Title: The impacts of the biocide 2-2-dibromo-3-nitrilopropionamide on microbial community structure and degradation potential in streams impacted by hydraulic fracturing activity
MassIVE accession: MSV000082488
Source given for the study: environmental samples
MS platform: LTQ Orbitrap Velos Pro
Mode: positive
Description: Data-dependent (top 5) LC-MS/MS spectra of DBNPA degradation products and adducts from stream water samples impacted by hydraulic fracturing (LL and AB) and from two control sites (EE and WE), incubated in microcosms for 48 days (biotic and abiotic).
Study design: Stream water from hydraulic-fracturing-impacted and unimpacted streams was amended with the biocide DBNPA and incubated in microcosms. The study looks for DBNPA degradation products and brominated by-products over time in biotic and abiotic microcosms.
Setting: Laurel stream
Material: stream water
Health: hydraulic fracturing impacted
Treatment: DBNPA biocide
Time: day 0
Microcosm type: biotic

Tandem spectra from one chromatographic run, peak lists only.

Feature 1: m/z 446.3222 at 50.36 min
m (10–30 %):
126.1254,139.1771,165.1033,193.2061,238.2278,255.1703,304.9315,354.2110,357.1206,402.0378,430.0767
s (30–70 %):
120.0235,347.2798,348.2638,402.1772,429.0710,429.2229,429.3578,431.0878
vs (> 70 %):
429.2864

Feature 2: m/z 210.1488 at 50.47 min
w (≤ 10 %):
100.0757,101.1153,110.0600,112.0757,126.0914,127.0865,139.0867,142.0863,147.1169,166.1591,174.1277,175.1117,193.1224
m (10–30 %):
100.1120,111.0441,140.0706,164.1434
s (30–70 %):
128.0706,192.1383
vs (> 70 %):
182.1539

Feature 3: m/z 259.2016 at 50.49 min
w (≤ 10 %):
117.1387,242.1751
m (10–30 %):
100.1121,210.1489
s (30–70 %):
227.1755
vs (> 70 %):
209.1649

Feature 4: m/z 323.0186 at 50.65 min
w (≤ 10 %):
223.0391,250.0976
m (10–30 %):
251.0340,295.0237,305.0275,323.0186
vs (> 70 %):
304.0241

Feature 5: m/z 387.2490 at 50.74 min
w (≤ 10 %):
120.0236,337.2119,355.2234,364.7188,369.2388
m (10–30 %):
338.2155,356.2263
vs (> 70 %):
370.2418

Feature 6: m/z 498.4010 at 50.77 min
w (≤ 10 %):
125.8773,132.9407,173.0941,198.8553,222.9740,228.7892,241.2194,251.8783,286.8004,303.1832,305.6817,322.6978,324.9468,351.3052,380.6945,450.7281,454.6836,480.1311
m (10–30 %):
215.1285
s (30–70 %):
391.7450,453.2706
vs (> 70 %):
435.2610,453.3453

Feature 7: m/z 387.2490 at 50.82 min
w (≤ 10 %):
210.1489,227.1755,228.1594,242.1750
s (30–70 %):
337.2121,355.2227
vs (> 70 %):
369.2381

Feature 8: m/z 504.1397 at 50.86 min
w (≤ 10 %):
200.1514,215.1280,287.1918,299.1956,300.2044,329.2387,338.2135,370.2421,371.2777,395.0658,409.2950,410.2963,411.0988,413.2861,441.1862,458.3395,471.3046,485.0764,486.1099,487.0964,494.3908
m (10–30 %):
286.1885,313.2122,328.2360,337.2125,369.2383,457.3382,458.3138,459.1386,485.1837,486.3011
s (30–70 %):
428.3064,457.3109,459.2802,485.2970
vs (> 70 %):
427.3031

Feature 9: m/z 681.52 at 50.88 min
w (≤ 10 %):
209.1652,210.1685,226.1917,326.2808,327.2841,336.2286,337.2320,437.3202,452.3602,453.3639,454.3466,553.4515,563.4002,570.4788,644.4949
m (10–30 %):
435.3337,436.3369,663.5084
s (30–70 %):
681.5181
vs (> 70 %):
662.5051

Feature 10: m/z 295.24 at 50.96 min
w (≤ 10 %):
260.2010
m (10–30 %):
278.2114
s (30–70 %):
168.1747
vs (> 70 %):
277.2275

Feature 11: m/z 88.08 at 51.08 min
w (≤ 10 %):
50.0197,66.9507,73.0214
m (10–30 %):
71.0491
vs (> 70 %):
70.0651

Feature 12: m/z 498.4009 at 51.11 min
w (≤ 10 %):
131.0983,154.1728,172.9397,228.0454,232.8309,273.1961,297.8916,298.2018,326.3221,331.9830,355.2383,366.0434,372.2377,382.2348,387.9683,432.7840,442.5277,454.3482,455.0295,480.3608,481.1047
m (10–30 %):
216.1232,274.1806,290.2230,291.1941,337.2090,392.7480,481.3020,481.3580
s (30–70 %):
392.2456,400.2601
vs (> 70 %):
391.7440

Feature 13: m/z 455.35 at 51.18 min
w (≤ 10 %):
210.1489,211.1521,226.1915,227.1948,327.2802,336.2282,338.2343,418.3258
m (10–30 %):
209.1649,210.1682,337.2316,437.3388
vs (> 70 %):
436.3359

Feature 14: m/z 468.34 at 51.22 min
w (≤ 10 %):
326.2803,338.2156,355.2418,418.3061,450.3340
m (10–30 %):
308.2697,450.3135
vs (> 70 %):
436.3171

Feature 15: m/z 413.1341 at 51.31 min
w (≤ 10 %):
175.0026,213.0658,271.1651,272.1692,274.7358,304.0243,304.1057,305.0281,305.1163,306.0754,306.1201,323.0807,324.0848,337.2065,341.0926,341.2514,342.0783,342.0951,364.7168,368.0761,370.0896,378.1174,385.0830,385.1660,387.0701,395.9629,404.2903,404.7915,405.2802
m (10–30 %):
120.0237,369.0795,386.0664,396.1276,397.0700
vs (> 70 %):
395.0665,396.0691

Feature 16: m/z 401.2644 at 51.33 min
w (≤ 10 %):
243.1787,337.2124,384.2576
m (10–30 %):
338.2158,369.2385
vs (> 70 %):
370.2418

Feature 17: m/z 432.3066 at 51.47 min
w (≤ 10 %):
120.0236,140.1695,156.9575,179.8417,208.9529,209.1650,210.9501,215.1295,215.1715,268.8274,318.9216,321.9209,377.4222,385.8243,386.0867,388.8067,400.2162,403.0328,411.3617,414.2321,415.0630,415.0818,423.3518
m (10–30 %):
149.0597,322.9163,387.2017,396.0514
s (30–70 %):
320.9192,387.0904
vs (> 70 %):
414.0798

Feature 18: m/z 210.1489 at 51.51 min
w (≤ 10 %):
82.0652,100.0757,101.1154,110.0602,112.0757,120.0237,121.1012,127.0866,139.0866,140.0900,142.0864,147.1168,164.1434,166.1590,175.1117,193.1225
m (10–30 %):
100.1121,111.0441,126.0914,140.0706
s (30–70 %):
128.0706,192.1383
vs (> 70 %):
182.1540

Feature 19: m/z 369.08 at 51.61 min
w (≤ 10 %):
227.1755,228.1595,242.1751
m (10–30 %):
210.1490,350.0660,351.0693
vs (> 70 %):
337.2121

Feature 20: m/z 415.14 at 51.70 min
w (≤ 10 %):
227.1751,237.1598,255.1706,256.1544,273.1810,351.1920,365.2072,365.2439,373.2330,396.0693,396.9580,397.0727
m (10–30 %):
337.2123,383.2542
s (30–70 %):
259.2017,355.2228,383.2177,397.2333
vs (> 70 %):
397.2698

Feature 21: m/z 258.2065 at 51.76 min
w (≤ 10 %):
60.9117,78.9378,84.0672,88.1001,96.9981,118.0460,131.1740,141.9595,143.0695,148.0218,172.8620,192.9442,194.0584,199.1303,213.1501,217.0495,230.0465,233.1687,241.1554,245.8116,246.0312
m (10–30 %):
120.0236
s (30–70 %):
240.1231
vs (> 70 %):
226.1074,226.1438

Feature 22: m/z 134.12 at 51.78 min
w (≤ 10 %):
51.0643,67.8798,74.0818,84.8744,85.0643,91.8958,93.0481,107.1394,110.9174,116.1570,125.9345,126.0831,129.9438
m (10–30 %):
106.0081,120.0236
s (30–70 %):
72.0807
vs (> 70 %):
116.1071

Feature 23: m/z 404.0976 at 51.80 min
w (≤ 10 %):
120.0237,338.2157,339.2179,369.2387,385.2627,386.2635
m (10–30 %):
340.2212,370.2417
s (30–70 %):
371.2445
vs (> 70 %):
372.2469

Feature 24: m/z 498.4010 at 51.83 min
w (≤ 10 %):
138.9396,150.9025,198.8730,277.7891,277.9598,284.6839,371.3986,409.0246,432.7906,443.6910,460.3725,470.0450,471.9726
m (10–30 %):
291.1942,480.1292
vs (> 70 %):
391.7448,453.3452

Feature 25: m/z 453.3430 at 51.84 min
w (≤ 10 %):
210.1503,228.1609,326.2825,335.2466,337.2339,343.3091,417.3257
m (10–30 %):
209.1663,226.1929,336.2304
s (30–70 %):
436.3393,453.3465
vs (> 70 %):
435.3361

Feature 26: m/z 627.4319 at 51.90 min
w (≤ 10 %):
209.1664,227.1771,228.1610,242.1769,336.2306,338.2180,368.2572,370.2444,435.3362,450.3360,453.3470,454.3306,469.3499,485.3731,564.3879,577.4005,627.4362
m (10–30 %):
210.1504,259.2035,436.3202,467.3625,563.3847,596.4140,610.4296
s (30–70 %):
337.2145,369.2409,468.3460,609.4265
vs (> 70 %):
595.4108

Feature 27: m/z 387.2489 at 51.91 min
w (≤ 10 %):
227.1755,228.1595,242.1751
s (30–70 %):
337.2121,355.2228
vs (> 70 %):
369.2382

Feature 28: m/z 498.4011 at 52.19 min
w (≤ 10 %):
205.7841,215.9296,223.8100,263.7873,283.2305,284.6841,291.1935,298.2013,337.2127,354.2394,355.2221,382.2350,383.1423,384.7490,392.7463,432.7815,455.3239,481.1010,481.3338
m (10–30 %):
216.1231,401.1544,481.3024
s (30–70 %):
392.2451
vs (> 70 %):
391.7435

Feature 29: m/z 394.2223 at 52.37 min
w (≤ 10 %):
120.0236,323.0813,324.0661,324.0843,350.0660,366.7988,377.2518,378.1181
m (10–30 %):
209.1172,210.1206,240.1595,266.1750,367.0713,377.2793
vs (> 70 %):
377.1131,378.1992

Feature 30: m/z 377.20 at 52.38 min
w (≤ 10 %):
303.0399
m (10–30 %):
321.0507,331.0713
vs (> 70 %):
349.0817

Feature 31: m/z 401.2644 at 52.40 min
w (≤ 10 %):
337.2122,384.2575
m (10–30 %):
338.2156,369.2385
vs (> 70 %):
370.2418

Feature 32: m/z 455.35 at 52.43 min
w (≤ 10 %):
210.1489,211.1522,226.1914,227.1949,327.2835,336.2283,418.3259
m (10–30 %):
209.1650,210.1682,337.2316,437.3392
s (30–70 %):
455.3494
vs (> 70 %):
436.3362

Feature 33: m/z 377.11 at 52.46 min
w (≤ 10 %):
303.0398
m (10–30 %):
321.0507,331.0713
vs (> 70 %):
349.0817

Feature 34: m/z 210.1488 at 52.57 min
w (≤ 10 %):
84.0807,100.0757,101.1154,110.0600,112.0757,120.0235,124.0755,127.0866,135.0806,136.0839,140.0901,142.0863,147.1170,166.1589,174.1274,175.1116
m (10–30 %):
100.1120,111.0441,126.0914,139.0866,140.0706,164.1433
s (30–70 %):
128.0706,192.1384
vs (> 70 %):
182.1540

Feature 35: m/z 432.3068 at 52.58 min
w (≤ 10 %):
120.0237,135.8288,175.0951,208.9534,210.9500,285.9117,310.7589,318.9226,319.9272,321.9223,344.0124,359.7038,380.9632,386.0883,387.1771,415.0645,423.3504
m (10–30 %):
322.9160,358.0813,396.0508
s (30–70 %):
320.9191,387.0906
vs (> 70 %):
414.0794

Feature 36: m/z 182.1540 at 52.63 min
w (≤ 10 %):
55.9383,57.9397,97.9973,111.0917,126.0373,135.1685,136.0057,147.1173,164.1431,165.1277,182.1542
m (10–30 %):
83.0855,120.0236,153.1273
s (30–70 %):
98.0964,100.0757,112.0757
vs (> 70 %):
100.1121,126.0914

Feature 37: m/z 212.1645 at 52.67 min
w (≤ 10 %):
85.0648,110.0600,119.0604
m (10–30 %):
166.1591
s (30–70 %):
194.1540
vs (> 70 %):
184.1696

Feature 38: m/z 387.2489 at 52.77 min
w (≤ 10 %):
337.2118,355.2236,369.2382
m (10–30 %):
338.2159,356.2263
vs (> 70 %):
370.2420

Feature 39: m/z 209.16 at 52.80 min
w (≤ 10 %):
83.0855,84.0806,96.0807,120.0237,192.1383
m (10–30 %):
110.0600,135.0805
s (30–70 %):
127.0867
vs (> 70 %):
100.1121,139.0867

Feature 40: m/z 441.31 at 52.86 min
w (≤ 10 %):
202.0498,228.1748,396.0695,414.0803,422.1136,423.1165
m (10–30 %):
296.2373,395.0664,412.0930
s (30–70 %):
313.2639,423.3008
vs (> 70 %):
413.0768,441.3112
